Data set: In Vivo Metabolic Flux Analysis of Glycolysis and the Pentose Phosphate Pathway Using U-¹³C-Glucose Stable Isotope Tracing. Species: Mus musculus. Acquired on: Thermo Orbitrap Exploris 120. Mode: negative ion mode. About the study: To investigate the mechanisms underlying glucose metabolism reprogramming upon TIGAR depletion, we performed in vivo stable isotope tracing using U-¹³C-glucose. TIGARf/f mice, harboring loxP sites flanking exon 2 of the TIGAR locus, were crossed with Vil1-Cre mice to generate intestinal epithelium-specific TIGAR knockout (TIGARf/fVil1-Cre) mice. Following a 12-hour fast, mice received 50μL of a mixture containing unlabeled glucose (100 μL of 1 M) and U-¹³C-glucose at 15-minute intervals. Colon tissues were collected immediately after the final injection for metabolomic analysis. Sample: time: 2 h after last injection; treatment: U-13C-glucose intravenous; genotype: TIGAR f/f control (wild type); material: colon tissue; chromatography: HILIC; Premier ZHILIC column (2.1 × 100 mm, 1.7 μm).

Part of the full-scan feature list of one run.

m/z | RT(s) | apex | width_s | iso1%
578.1240 | 320 | 3.5e5 | 3 | -
609.0490 | 320 | 2.8e5 | 1 | -
277.0517 | 320 | 2.6e5 | 2 | -
113.0153 | 320 | 2.5e5 | 3 | -
458.0479 | 320 | 2.4e5 | 4 | -
269.6654 | 320 | 2.3e5 | 2 | -
201.0710 | 321 | 1.1e6 | 4 | -
878.0466 | 321 | 7.9e5 | 2 | -
585.0393 | 321 | 7.0e5 | 2 | -
715.9934 | 321 | 6.5e5 | 2 | -
777.2070 | 321 | 3.2e5 | 4 | -
569.0653 | 321 | 1.2e6 | 2 | -
278.0341 | 321 | 4.4e5 | 3 | -
336.0067 | 321 | 2.9e5 | 3 | -
272.7344 | 321 | 2.7e5 | 3 | -
462.9927 | 321 | 1.0e6 | 2 | -
228.9446 | 321 | 3.4e5 | 3 | -
736.0409 | 321 | 3.3e5 | 1 | -
337.0043 | 321 | 3.1e5 | 3 | -
737.0391 | 321 | 3.1e5 | 2 | -
461.9953 | 322 | 4.8e5 | 2 | -
336.9985 | 322 | 2.5e5 | 2 | -
595.0328 | 322 | 2.5e5 | 1 | 56
288.8878 | 322 | 1.8e6 | 6 | 20
247.9711 | 322 | 1.7e6 | 5 | 27
158.9391 | 322 | 1.1e6 | 26 | -
89.0437 | 322 | 7.2e5 | 4 | -
428.0575 | 322 | 4.6e5 | 2 | -
322.9887 | 322 | 4.5e5 | 3 | -
135.0403 | 322 | 3.9e5 | 4 | -
307.1146 | 322 | 3.9e5 | 4 | -
270.8772 | 322 | 3.7e5 | 6 | -
115.0037 | 322 | 1.5e6 | 3 | -
134.0370 | 322 | 1.1e6 | 3 | -
321.9854 | 322 | 9.1e5 | 3 | -
320.9875 | 322 | 6.9e5 | 3 | -
116.0071 | 322 | 3.6e5 | 3 | -
322.9829 | 322 | 3.2e5 | 2 | -
114.0197 | 322 | 2.8e5 | 4 | -
100.9336 | 322 | 1.8e6 | 1 | -
